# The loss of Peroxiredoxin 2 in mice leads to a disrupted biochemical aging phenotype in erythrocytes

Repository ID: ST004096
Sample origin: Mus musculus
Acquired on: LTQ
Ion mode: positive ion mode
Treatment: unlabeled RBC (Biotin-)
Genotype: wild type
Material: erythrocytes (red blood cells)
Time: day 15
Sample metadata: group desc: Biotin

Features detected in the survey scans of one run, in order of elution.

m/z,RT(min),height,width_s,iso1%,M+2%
660.2,5.54,1.5e4,2,-,-
790.3,5.55,8.4e4,3,55,-
517.6,5.55,8.4e4,3,-,-
766.6,5.55,7.7e4,2,-,-
337.2,5.55,7.7e4,4,-,-
432.4,5.55,7.5e4,4,-,-
858.7,5.55,7.0e4,2,69,-
742.6,5.55,6.1e4,4,-,-
796.7,5.55,5.4e4,3,-,-
368.4,5.55,5.2e4,4,-,-
462.3,5.55,5.0e4,3,-,-
778.4,5.55,4.9e4,2,66,-
860.6,5.55,4.8e4,3,-,-
738.5,5.55,4.8e4,4,40,-
331.2,5.55,4.7e4,3,-,-
379.5,5.55,4.6e4,2,-,-
786.2,5.55,4.6e4,6,-,-
772.7,5.55,4.3e4,1,-,-
848.7,5.55,4.1e4,2,72,-
644.6,5.55,3.8e4,3,-,-
641.4,5.55,3.6e4,3,-,-
796.0,5.55,3.5e4,2,-,-
561.6,5.55,3.5e4,3,-,-
850.6,5.55,3.4e4,2,-,-
509.1,5.55,3.4e4,5,-,-
668.9,5.55,2.9e4,3,-,-
312.3,5.55,2.9e4,4,-,-
551.6,5.55,2.8e4,4,-,-
642.6,5.55,2.8e4,3,-,-
567.7,5.55,2.7e4,2,-,-
869.0,5.55,2.6e4,4,-,-
877.7,5.55,2.5e4,7,-,-
287.3,5.55,2.4e4,10,-,-
598.2,5.55,2.4e4,4,-,-
588.0,5.55,2.3e4,2,-,-
176.1,5.55,2.1e4,12,-,-
795.1,5.55,2.0e4,5,-,-
237.2,5.55,2.0e4,8,-,-
591.5,5.55,1.8e4,21,-,-
662.2,5.55,1.8e4,4,-,-
148.2,5.55,1.3e4,11,-,-
413.3,5.55,8.2e4,4,-,-
468.3,5.55,7.2e4,2,-,-
335.2,5.55,6.1e4,2,-,-
512.3,5.55,5.7e4,2,-,-
902.4,5.55,5.6e4,2,81,-
820.7,5.55,5.6e4,2,68,-
792.5,5.55,5.6e4,2,-,-
333.3,5.55,5.5e4,3,-,-
473.5,5.55,4.9e4,2,-,-
679.3,5.55,4.9e4,5,-,-
793.6,5.55,4.6e4,7,-,-
489.4,5.55,4.5e4,16,-,-
879.8,5.55,4.4e4,3,-,-
104.2,5.55,4.1e4,2,-,-
177.0,5.55,4.1e4,11,-,-
866.7,5.55,3.6e4,3,-,-
651.6,5.55,3.5e4,5,62,-
819.8,5.55,3.3e4,3,-,-
695.4,5.55,3.2e4,7,-,-
778.8,5.55,3.0e4,4,-,-
888.7,5.55,2.8e4,3,-,-
750.3,5.55,2.8e4,2,-,-
738.3,5.55,2.7e4,2,71,-
874.5,5.55,2.6e4,6,-,-
257.3,5.55,2.6e4,3,-,-
868.3,5.55,2.5e4,10,-,-
931.9,5.55,1.6e4,4,-,-
633.6,5.55,1.6e4,3,-,-
132.2,5.55,1.6e4,5,-,-
711.6,5.55,1.4e4,7,-,-
390.5,5.56,5.5e4,6,-,-
410.3,5.56,5.2e4,5,-,-
842.0,5.56,5.0e4,4,-,-
801.6,5.56,4.4e4,3,-,-
621.9,5.56,3.9e4,2,-,-
343.3,5.56,3.8e4,3,-,-
878.2,5.56,3.7e4,4,-,-
371.3,5.56,3.3e4,1,-,-
624.2,5.56,3.2e4,5,-,-
564.2,5.56,3.2e4,2,-,-
872.5,5.56,3.0e4,5,-,-
339.2,5.56,2.8e4,3,-,-
282.3,5.56,2.5e4,5,-,-
291.4,5.56,2.2e4,2,-,-
296.4,5.56,2.2e4,8,-,-
749.5,5.56,1.9e4,5,-,-
555.4,5.56,1.7e4,3,-,-
385.4,5.56,7.8e4,3,-,-
341.3,5.56,7.7e4,1,-,-
486.2,5.56,5.9e4,2,-,-
668.0,5.56,5.7e4,2,-,-
195.2,5.56,3.4e4,9,-,-
491.4,5.56,3.3e4,3,-,-
861.5,5.56,3.2e4,3,70,-
864.8,5.56,3.1e4,4,-,-
712.5,5.56,1.8e4,2,-,-
657.2,5.56,1.7e4,3,-,-
608.3,5.56,1.6e4,3,-,-
870.8,5.57,8.0e4,2,47,-
366.2,5.57,7.8e4,3,-,-
459.3,5.57,6.5e4,3,-,-
351.3,5.57,4.1e4,5,-,-
867.8,5.57,3.8e4,3,-,-
342.3,5.57,3.2e4,3,-,-
540.2,5.57,3.0e4,4,-,-
525.5,5.57,2.9e4,6,-,-
578.4,5.57,2.9e4,4,54,-
688.9,5.57,2.4e4,2,-,-
709.4,5.57,2.2e4,5,-,-
328.2,5.58,7.6e4,2,-,-
870.0,5.58,6.8e4,5,-,-
506.1,5.58,5.3e4,4,-,-
558.3,5.58,4.4e4,3,-,-
306.5,5.58,2.6e4,5,-,-
606.3,5.58,2.3e4,3,-,-
694.5,5.58,7.9e4,3,-,-
483.5,5.58,4.4e4,4,-,-
327.3,5.58,3.9e4,9,-,-
322.7,5.58,3.4e4,3,-,-
548.4,5.58,3.2e4,5,-,-
863.8,5.58,2.2e4,3,-,-
312.5,5.58,2.1e4,3,-,-
501.5,5.58,1.9e4,3,-,-
776.6,5.58,1.9e4,5,-,-
219.2,5.58,1.6e4,2,-,-
568.3,5.58,1.5e4,3,-,-
696.7,5.59,4.1e4,2,-,-
452.0,5.59,3.2e4,4,-,-
638.3,5.59,2.4e4,2,-,-
556.2,5.60,5.2e4,2,-,-
234.1,5.60,4.3e4,3,-,-
697.5,5.60,3.4e4,4,-,-
186.2,5.60,2.6e4,7,-,-
529.7,5.60,2.4e4,3,-,-
100.3,5.60,1.9e4,7,-,-
267.2,5.60,1.8e4,3,-,-
274.2,5.60,1.5e4,3,-,-
537.3,5.60,1.4e4,2,-,-
277.4,5.60,1.2e4,3,-,-
650.4,5.60,8.0e4,2,-,-
826.2,5.60,6.9e4,2,-,-
803.4,5.60,3.1e4,4,-,-
331.6,5.60,2.8e4,2,-,-
494.3,5.60,2.4e4,2,-,-
843.4,5.60,2.2e4,1,-,-
428.4,5.60,2.2e4,3,-,-
230.2,5.60,1.8e4,3,-,-
446.2,5.60,1.8e4,3,-,-
247.2,5.60,1.8e4,3,-,-
623.3,5.60,1.8e4,2,-,-
214.3,5.60,1.7e4,3,-,-
858.3,5.60,1.2e4,2,-,-
162.2,5.60,1.0e4,3,-,-
409.6,5.61,3.9e4,4,-,-
699.4,5.61,2.7e4,7,-,-
237.3,5.61,1.6e4,3,-,-
492.2,5.61,1.5e4,3,-,-
884.5,5.61,1.2e4,2,-,-
811.3,5.62,7.6e4,2,-,-
826.8,5.62,4.7e4,2,-,-
412.5,5.62,3.9e4,1,-,-
160.3,5.62,3.3e4,1,-,-
848.4,5.62,2.2e4,3,-,-
284.4,5.62,2.1e4,7,-,-
864.5,5.62,2.1e4,9,-,-
635.5,5.62,1.2e4,1,-,-
116.2,5.62,1.1e4,2,-,-
786.5,5.62,4.8e4,3,-,-
474.5,5.62,1.7e4,3,-,-
134.2,5.62,1.0e4,4,-,-
404.3,5.63,7.0e4,2,42,-
570.3,5.63,3.0e4,3,-,-
913.5,5.63,2.2e4,3,-,-
575.6,5.63,2.1e4,3,-,-
614.6,5.63,1.4e4,1,-,-
894.4,5.63,8.4e4,3,-,-
890.4,5.63,6.7e4,2,-,-
714.9,5.63,3.5e4,3,-,-
889.5,5.63,2.9e4,6,-,-
600.5,5.63,1.6e4,4,-,-
497.3,5.64,7.7e4,4,-,-
541.3,5.64,4.3e4,2,-,-
539.3,5.64,3.4e4,3,-,-
512.2,5.64,2.8e4,2,-,-
637.7,5.64,2.2e4,2,-,-
190.2,5.64,2.0e4,8,-,-
145.2,5.64,1.7e4,4,-,-
282.2,5.65,5.9e4,2,-,-
443.4,5.65,3.2e4,5,-,-
700.4,5.65,2.3e4,5,-,-
192.2,5.65,1.6e4,2,-,-
143.2,5.65,1.5e4,6,-,-
857.9,5.65,1.4e4,4,-,-
586.3,5.65,1.3e4,4,-,-
410.3,5.66,4.8e4,3,-,-
256.4,5.66,4.2e4,2,-,-
363.3,5.66,3.5e4,5,-,-
873.4,5.66,1.8e4,5,-,-
526.0,5.66,1.7e4,4,-,-
